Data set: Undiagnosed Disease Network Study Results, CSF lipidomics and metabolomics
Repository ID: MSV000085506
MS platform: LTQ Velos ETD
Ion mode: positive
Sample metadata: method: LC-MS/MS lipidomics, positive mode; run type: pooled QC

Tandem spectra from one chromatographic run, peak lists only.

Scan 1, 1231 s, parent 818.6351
633.6967, 10
677.6354, 10
760.5799, 100
783.8210, 4
801.1879, 5

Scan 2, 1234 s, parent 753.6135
183.9748, 88
570.5064, 3
612.5024, 12
694.4684, 100

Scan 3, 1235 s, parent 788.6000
184.0357, 100
185.0302, 20
186.1381, 4
729.6738, 12

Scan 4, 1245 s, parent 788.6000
124.9996, 3
184.0730, 100
185.0767, 21
186.0773, 8

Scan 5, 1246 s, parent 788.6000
184.0160, 100
185.0060, 20
186.0905, 5
728.7534, 4
729.6249, 5
770.6880, 3

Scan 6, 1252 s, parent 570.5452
134.9978, 10
225.1012, 47
254.2073, 24
271.2802, 6
272.2192, 100
328.3167, 16
371.2569, 7
496.4533, 14
552.6705, 7
553.3864, 21

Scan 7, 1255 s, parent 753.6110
184.0079, 100
694.5197, 27

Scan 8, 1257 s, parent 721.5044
184.0028, 100
185.0045, 7
537.5082, 23
538.6046, 16
551.6006, 4
661.5345, 87
662.5549, 44
703.5762, 4

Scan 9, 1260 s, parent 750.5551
364.3122, 52
387.3668, 10
496.3220, 32
607.5026, 19
625.5058, 68
626.5433, 100
663.4380, 97
707.5504, 7
718.6723, 14
732.5509, 8

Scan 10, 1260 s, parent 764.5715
184.0323, 54
343.2662, 35
459.2845, 39
479.2122, 59
480.1895, 58
623.5407, 100
729.6240, 26
745.6002, 39
746.5108, 73
747.6057, 57

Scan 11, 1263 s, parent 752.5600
184.0729, 100
198.0891, 25
309.0435, 4
346.1847, 4
363.2887, 19
364.2558, 7
389.3036, 45
452.1783, 5
560.8301, 5
611.5284, 4

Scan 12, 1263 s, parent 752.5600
184.0709, 23
363.2641, 10
364.3047, 100
389.2630, 42
390.2488, 43
611.5695, 82
664.3448, 15
665.4464, 18
734.5374, 27
752.5583, 37

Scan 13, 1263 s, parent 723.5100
183.9535, 4
599.5591, 20
607.5454, 4
625.6334, 6
663.5022, 50
664.4630, 100
665.3981, 5
687.5947, 5
705.5397, 11
706.6138, 8

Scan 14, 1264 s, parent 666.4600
441.2091, 13
442.2103, 8
496.2679, 31
497.2711, 88
498.2745, 94
552.3328, 11
553.3344, 63
554.3369, 100
609.3969, 11
610.4003, 37

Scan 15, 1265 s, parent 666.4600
553.3270, 10
554.2974, 16
608.5308, 5
609.4818, 40
610.3264, 100

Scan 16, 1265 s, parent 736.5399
124.9995, 3
184.0729, 100
185.0767, 26
186.0773, 13
250.2515, 8
262.2525, 81
280.2628, 7
551.3297, 8
607.3932, 6

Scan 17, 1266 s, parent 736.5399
184.0248, 41
185.0111, 14
262.2397, 72
556.4748, 100
558.5893, 14
574.6471, 34
663.3948, 54
701.4488, 35
718.5562, 15
719.4508, 20

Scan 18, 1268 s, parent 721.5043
184.0320, 71
185.1419, 13
428.3503, 21
469.1898, 13
482.3417, 19
497.0314, 18
597.5958, 13
661.5392, 100
662.5282, 37
675.6859, 10

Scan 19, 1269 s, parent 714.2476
207.0115, 6
237.0225, 100
311.0646, 16
355.0441, 8
371.0612, 13
385.0853, 7
445.0375, 6
459.0670, 6
533.0816, 4

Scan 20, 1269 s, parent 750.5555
184.0730, 100
185.0767, 15
186.0765, 7
351.9318, 4
381.8489, 5
406.8611, 5
495.2449, 5
496.2467, 5
551.3154, 5
607.3712, 7

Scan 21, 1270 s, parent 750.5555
183.9943, 100
184.9987, 37
432.3060, 9
607.3599, 11
625.9590, 17
626.5807, 13
662.7623, 18
663.4821, 64
707.4291, 14
732.3503, 18

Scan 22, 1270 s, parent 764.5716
102.1273, 100
184.0732, 7

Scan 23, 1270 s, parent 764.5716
184.0739, 36
185.1693, 40
378.4012, 61
387.3619, 31
404.4039, 80
583.7131, 43
704.4932, 39
729.3799, 61
746.5886, 100
747.5090, 70

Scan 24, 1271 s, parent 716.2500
237.0790, 100
238.0795, 28
239.0754, 32
311.0974, 5

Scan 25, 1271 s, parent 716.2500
207.0233, 8
236.9978, 100
238.0113, 32
239.0219, 43
311.0304, 16
311.9875, 7
313.0236, 8
370.9956, 7
373.0429, 7
461.1201, 6

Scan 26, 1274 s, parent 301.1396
141.1279, 26
167.1956, 23
193.1747, 25
223.0905, 35
241.2023, 21
245.2117, 46
255.2276, 42
273.2603, 23
283.1976, 100
284.2408, 22

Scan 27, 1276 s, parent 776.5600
183.9894, 24
185.0060, 6
385.2044, 36
392.2139, 100
716.4673, 6
717.4216, 3
758.4976, 13
776.5630, 10

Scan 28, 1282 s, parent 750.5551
184.0080, 39
364.2957, 33
390.3367, 26
609.6589, 20
625.5498, 25
626.5286, 34
663.4401, 100
691.5560, 98
732.5456, 61
733.5742, 21

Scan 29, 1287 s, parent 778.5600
385.2299, 19
386.2328, 35
387.2183, 20
389.2581, 16
390.2323, 42
392.2597, 75
393.2438, 100
394.2137, 47
759.5295, 8
760.4935, 30

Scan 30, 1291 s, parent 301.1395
171.0483, 10
187.1061, 9
225.1639, 17
240.1919, 100
245.0330, 10
255.2688, 20
259.1429, 20
273.2595, 13
283.2585, 45
284.1637, 23

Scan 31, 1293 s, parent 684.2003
149.0446, 30
221.0841, 43
225.0425, 25
281.0508, 18
285.0094, 18
341.0172, 100
355.0693, 56
359.0281, 63
400.9839, 17
429.0878, 27

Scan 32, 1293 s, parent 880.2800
163.0600, 4
223.0632, 4
237.0790, 100
238.0796, 25
239.0755, 21
311.0974, 5

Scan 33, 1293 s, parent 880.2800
237.1130, 12
238.0600, 4
239.0462, 4
609.1744, 4
830.3462, 15
831.1843, 100

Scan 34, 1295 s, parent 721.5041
184.0063, 100
185.0443, 8
489.4568, 4
596.4354, 6
633.2702, 4
636.1395, 5
661.5275, 15
663.4930, 5
703.6445, 14
704.5630, 11

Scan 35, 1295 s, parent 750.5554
184.0729, 100
185.0766, 37
186.0776, 34
187.0800, 6
253.3060, 3
335.6556, 3
496.8206, 3

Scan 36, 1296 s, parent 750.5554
184.0513, 100
184.9979, 29
186.1015, 32
609.5750, 11
663.4452, 44
687.5891, 12
690.4777, 11
691.4965, 12
732.5522, 42
733.5190, 19

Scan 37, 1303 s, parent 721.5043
184.0729, 100
185.0760, 14
235.9209, 3
289.9503, 4
364.3740, 3
394.0297, 3
455.8578, 4
540.6384, 3
584.1000, 4
637.9463, 3

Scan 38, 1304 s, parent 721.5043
184.0881, 86
461.3796, 18
591.5212, 21
636.2646, 22
661.4155, 70
675.6567, 17
694.4348, 25
702.5298, 17
703.6333, 100
704.5840, 25

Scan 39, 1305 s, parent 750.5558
412.2896, 10
587.5950, 4
609.5307, 10
627.5848, 6
663.4918, 5
707.4553, 100
732.6340, 4
750.5531, 11

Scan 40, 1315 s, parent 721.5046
160.1147, 5
184.0729, 100
185.0768, 9
340.7220, 5
485.4670, 5
489.8098, 5
494.4035, 5
494.4731, 4
553.9088, 5
652.7689, 5

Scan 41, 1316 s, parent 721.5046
184.0982, 71
633.1821, 27
636.2692, 29
660.7239, 30
661.6247, 88
663.5424, 32
665.3273, 26
702.6341, 32
703.6758, 100
704.5809, 57

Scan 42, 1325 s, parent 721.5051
184.0028, 57
598.6225, 100
647.3627, 25
661.5210, 87
665.4027, 25
685.6223, 29
686.7041, 24
703.1536, 69
703.8079, 71
704.6788, 49

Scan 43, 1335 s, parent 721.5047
131.0100, 20
184.0733, 100
247.0450, 19
267.1213, 18
369.3616, 19
425.3112, 20
496.5605, 23
569.5641, 20
580.5394, 58
586.6616, 20

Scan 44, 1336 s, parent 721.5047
579.7347, 20
580.5560, 100
591.3120, 13
636.4401, 16
647.3563, 19
661.6066, 43
663.6070, 16
685.6868, 13
703.6235, 43
704.6356, 33

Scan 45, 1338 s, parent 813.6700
184.0039, 100
185.0247, 24
186.0041, 8
753.6085, 8
794.5947, 10
795.6160, 20
796.6446, 17

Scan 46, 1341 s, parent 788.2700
184.0282, 32
207.1150, 8
237.0666, 100
311.1158, 14
355.1225, 9
371.0727, 10
385.0823, 5
445.0757, 6
459.1872, 5
769.7023, 5

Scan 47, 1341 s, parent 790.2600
184.0730, 70
185.0766, 11
237.0790, 100
238.0795, 26
239.0755, 26
311.0978, 5

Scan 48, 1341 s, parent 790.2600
184.0264, 31
185.0837, 7
207.0011, 9
237.0324, 100
238.0045, 37
239.0346, 37
311.0292, 13
357.0335, 5
371.0541, 8
373.1255, 6

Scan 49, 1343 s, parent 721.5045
123.0416, 35
130.0797, 31
130.8240, 26
184.0731, 100
262.3165, 28
388.3247, 31
396.7169, 32
419.2001, 29
486.4339, 27
588.4644, 27

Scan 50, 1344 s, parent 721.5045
580.4605, 32
633.5687, 21
636.3908, 27
658.5878, 39
661.4898, 100
663.4811, 36
685.6277, 46
702.5812, 33
703.5715, 99
704.6194, 65

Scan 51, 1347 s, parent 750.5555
609.6329, 9
625.7172, 21
626.6144, 100
663.3818, 21
665.5149, 10
690.6222, 16
731.6051, 10
732.6542, 17
733.6534, 18
750.5634, 57

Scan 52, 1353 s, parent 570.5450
123.0702, 6
135.0600, 12
137.0845, 6
149.0963, 7
225.1859, 49
254.3102, 27
272.3280, 100
299.2810, 32
328.3589, 17
496.5395, 10

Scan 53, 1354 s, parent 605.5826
299.2761, 86
300.2828, 4
346.3697, 81
569.8677, 9
570.5861, 100
588.5187, 96

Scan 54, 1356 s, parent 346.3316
95.0251, 9
97.1320, 9
121.0377, 20
135.0056, 21
149.0201, 12
158.1811, 6
172.1492, 7
254.2965, 56
271.3380, 13
272.2993, 100

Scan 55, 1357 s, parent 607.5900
171.7913, 5
197.0759, 5
300.2615, 8
346.3300, 5
348.3356, 7
439.2029, 14
495.2649, 100
551.3284, 56
572.5521, 12
578.5488, 5

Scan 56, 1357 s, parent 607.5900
299.1729, 21
300.1747, 39
301.1689, 29
346.2470, 17
347.2634, 35
348.2455, 30
551.1962, 37
572.4965, 92
589.5829, 10
590.4777, 100

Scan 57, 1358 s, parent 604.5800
299.2437, 81
300.3133, 4
345.3267, 67
568.6090, 5
569.5246, 95
586.8739, 12
587.5191, 100

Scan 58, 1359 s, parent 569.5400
135.0450, 8
207.1669, 6
225.1152, 52
254.2058, 22
270.2341, 12
272.2090, 100
283.2005, 6
299.1978, 6
328.2403, 19
496.5691, 7

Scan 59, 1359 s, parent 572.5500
225.1926, 55
226.2147, 43
254.3142, 26
255.3033, 31
272.3353, 98
273.3123, 100
299.2834, 25
300.2758, 30
328.3493, 17
329.3548, 25

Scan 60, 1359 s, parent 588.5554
225.1663, 16
243.1853, 13
272.2788, 9
290.2754, 10
299.2184, 58
300.2245, 7
345.3577, 10
346.3119, 66
569.5503, 23
570.5264, 100

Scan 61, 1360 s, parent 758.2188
147.0653, 23
149.0446, 57
221.0840, 48
225.0425, 27
281.0507, 100
299.0611, 68
341.0172, 77
355.0694, 46
359.0281, 50
415.0362, 60

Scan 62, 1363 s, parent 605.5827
299.1618, 43
300.1837, 43
346.2630, 34
347.2500, 46
570.4852, 8
571.4599, 89
588.6354, 13
589.4730, 100

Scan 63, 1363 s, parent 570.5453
135.0144, 13
225.1474, 50
226.1888, 10
254.2374, 27
272.2560, 100
273.2608, 22
299.2285, 31
300.2413, 11
328.2823, 23
496.4514, 10

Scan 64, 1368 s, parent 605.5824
299.2496, 85
300.3400, 3
345.2894, 4
346.3195, 78
569.8641, 9
570.5571, 94
587.4091, 9
588.5178, 100

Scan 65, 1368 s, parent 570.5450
135.0249, 10
137.0241, 5
225.1726, 42
271.2731, 7
272.3215, 83
299.2758, 37
328.3536, 14
496.5224, 8
553.4501, 8
570.5397, 100

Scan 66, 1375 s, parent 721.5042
184.0730, 100
204.0721, 59
206.0756, 48
281.9514, 53
373.1695, 52
384.1805, 49
465.4897, 46
581.4033, 46
657.7380, 63
679.6301, 51

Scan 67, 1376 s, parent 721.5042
591.0314, 7
636.4155, 9
661.4557, 26
663.6058, 8
685.4987, 8
686.6939, 8
702.7767, 8
703.5989, 22
704.5638, 16
721.5084, 100

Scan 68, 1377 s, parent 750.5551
96.8842, 5
184.0729, 100
185.0771, 24
186.0768, 5
361.2632, 7
386.3795, 5
526.3120, 5
669.4808, 7
671.0599, 5
750.5536, 9

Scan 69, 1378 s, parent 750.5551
184.0182, 52
390.3047, 65
626.5602, 34
663.4037, 60
687.4320, 37
690.4780, 77
692.2606, 45
715.5256, 43
731.5865, 45
732.5370, 100

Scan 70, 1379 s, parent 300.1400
81.1115, 21
125.1237, 12
240.9229, 20
244.2952, 23
245.1377, 21
264.0130, 26
265.0055, 12
282.2758, 83
283.2927, 100
283.9213, 18

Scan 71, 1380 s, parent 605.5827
151.1635, 9
299.2278, 68
346.3249, 69
517.4158, 6
545.4567, 22
547.3436, 7
569.6599, 18
570.5198, 67
587.4025, 52
588.4853, 100

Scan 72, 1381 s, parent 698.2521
147.0654, 16
149.0446, 43
207.0320, 22
221.0840, 100
225.0425, 55
239.0947, 27
281.0507, 43
295.1027, 32
299.0610, 26
369.1211, 14

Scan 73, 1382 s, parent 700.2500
149.0447, 57
207.0321, 24
221.0842, 100
222.0849, 28
223.0805, 32
225.0426, 61
239.0949, 31
281.0508, 34
295.1028, 24
299.0614, 23

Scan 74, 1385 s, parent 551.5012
123.0255, 9
125.0582, 3
137.0602, 8
151.0560, 5
165.0606, 4
211.1107, 8
239.1762, 65
267.2296, 7
495.2366, 15
551.4947, 100

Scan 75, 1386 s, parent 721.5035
123.0411, 43
125.9617, 26
176.7994, 27
184.0730, 38
194.2308, 25
271.3283, 27
295.1931, 100
505.7065, 26
607.4591, 86
690.8290, 29

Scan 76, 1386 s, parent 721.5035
591.1788, 22
595.3057, 16
607.3618, 72
636.4067, 26
661.4166, 100
686.6216, 30
694.5246, 17
702.5298, 55
703.5740, 91
704.5505, 42

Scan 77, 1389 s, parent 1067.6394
787.3309, 11
843.3928, 63
899.4554, 86
955.5177, 100
1011.5801, 23

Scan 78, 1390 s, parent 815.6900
184.0265, 100
185.0015, 31
186.0878, 9
796.6268, 5
797.6656, 30

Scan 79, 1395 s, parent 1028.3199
163.0604, 4
207.0671, 4
223.0639, 7
237.0789, 100
238.0794, 24
239.0752, 16
311.0968, 5

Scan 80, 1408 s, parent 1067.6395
204.0571, 4
258.0038, 4
294.9558, 4
385.1191, 4
503.2377, 4
688.9922, 4
899.4523, 21
955.5186, 100
1011.5735, 34
1067.6335, 17

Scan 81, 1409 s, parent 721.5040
98.0846, 50
109.1008, 71
181.0831, 100
184.0729, 76
255.1237, 57
325.8667, 51
371.1646, 68
532.1273, 48
549.3076, 82
661.4381, 94

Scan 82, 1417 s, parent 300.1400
113.9337, 8
155.0807, 10
168.0853, 18
200.1284, 21
213.0255, 13
240.1445, 12
241.2208, 10
258.2710, 20
282.1434, 54
283.2132, 100

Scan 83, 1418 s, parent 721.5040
109.1008, 85
117.0558, 64
123.0413, 100
123.1161, 67
137.0569, 76
184.0729, 81
371.1717, 77
441.7168, 67
605.3744, 96
686.2080, 63

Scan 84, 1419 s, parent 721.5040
591.4011, 8
636.2078, 9
661.3751, 19
663.4360, 4
685.0259, 4
686.6425, 5
702.4498, 6
703.5995, 28
704.7140, 7
721.5013, 100

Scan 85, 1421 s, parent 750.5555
626.7219, 66
663.5351, 49
665.3474, 20
687.5163, 18
690.5980, 37
692.5723, 28
715.6489, 36
731.7854, 33
732.6349, 100
733.6877, 43

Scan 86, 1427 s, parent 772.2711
147.0654, 15
149.0447, 40
207.0321, 21
221.0841, 100
225.0426, 52
239.0947, 28
281.0508, 38
295.1028, 25
299.0612, 25
355.0695, 12

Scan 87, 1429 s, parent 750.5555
626.5170, 97
663.4221, 60
687.3608, 47
690.4449, 54
692.4654, 49
694.4439, 34
715.6798, 42
731.5997, 44
732.5870, 100
733.5729, 41

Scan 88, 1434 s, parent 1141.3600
820.7045, 55
1010.9045, 41
1055.9563, 55
1056.9645, 72
1081.2505, 83
1082.0629, 40
1083.2915, 55
1085.6703, 51
1122.9843, 100
1124.0604, 75

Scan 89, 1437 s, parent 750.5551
626.5771, 33
663.5484, 30
665.3062, 23
689.5822, 24
690.5962, 26
692.5746, 51
715.5596, 37
731.7039, 43
732.5904, 100
733.5641, 40

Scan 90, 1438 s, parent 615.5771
239.1418, 1
555.3624, 1
597.4943, 2
598.5119, 1
606.8608, 1
607.5063, 1
615.5719, 100

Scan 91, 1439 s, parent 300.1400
113.0185, 25
168.1507, 21
180.0764, 47
240.2109, 64
241.0764, 59
242.2181, 30
246.2670, 18
253.1423, 43
272.2375, 27
283.2544, 100

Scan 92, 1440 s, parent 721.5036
123.0409, 93
184.0722, 84
253.1379, 73
311.0451, 70
371.1588, 100
372.1661, 75
549.3149, 81
605.3743, 72
650.4705, 78
698.8773, 82

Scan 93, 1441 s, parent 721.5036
591.2589, 32
636.2673, 28
660.7934, 20
661.4301, 66
663.3947, 22
665.5517, 17
685.6470, 25
702.6124, 32
703.5088, 100
704.5245, 37

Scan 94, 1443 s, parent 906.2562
149.0446, 47
221.0840, 74
225.0425, 38
281.0508, 59
285.0091, 30
299.0612, 35
341.0171, 92
355.0693, 100
359.0280, 58
429.0877, 30

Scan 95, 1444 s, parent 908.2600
149.0446, 73
221.0841, 100
225.0427, 49
281.0506, 69
341.0168, 80
343.0153, 43
355.0692, 100
356.0699, 45
357.0674, 57
359.0281, 51

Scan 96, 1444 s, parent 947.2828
184.0728, 100
333.6525, 19
353.8385, 17
362.3862, 16
385.9534, 17
445.2603, 16
579.8491, 16
702.2643, 16
928.5819, 30
929.5601, 24

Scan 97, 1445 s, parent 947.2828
861.5482, 18
886.8445, 24
887.6342, 34
888.7701, 20
910.7811, 16
911.6815, 37
912.8100, 18
928.7149, 100
929.7192, 98
930.5931, 22

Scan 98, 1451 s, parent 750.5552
635.6219, 32
636.5361, 55
663.4210, 47
689.4134, 24
690.5063, 25
691.9807, 33
715.5536, 50
731.4356, 35
732.4974, 100
733.5298, 45

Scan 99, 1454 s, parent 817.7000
183.9371, 100
184.9562, 26
185.9527, 9
757.5518, 6
798.6592, 4
799.6270, 31

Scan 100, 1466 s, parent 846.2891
147.0653, 15
149.0446, 43
207.0320, 24
221.0840, 100
225.0425, 60
239.0947, 30
281.0506, 41
295.1026, 21
299.0609, 24
355.0692, 10
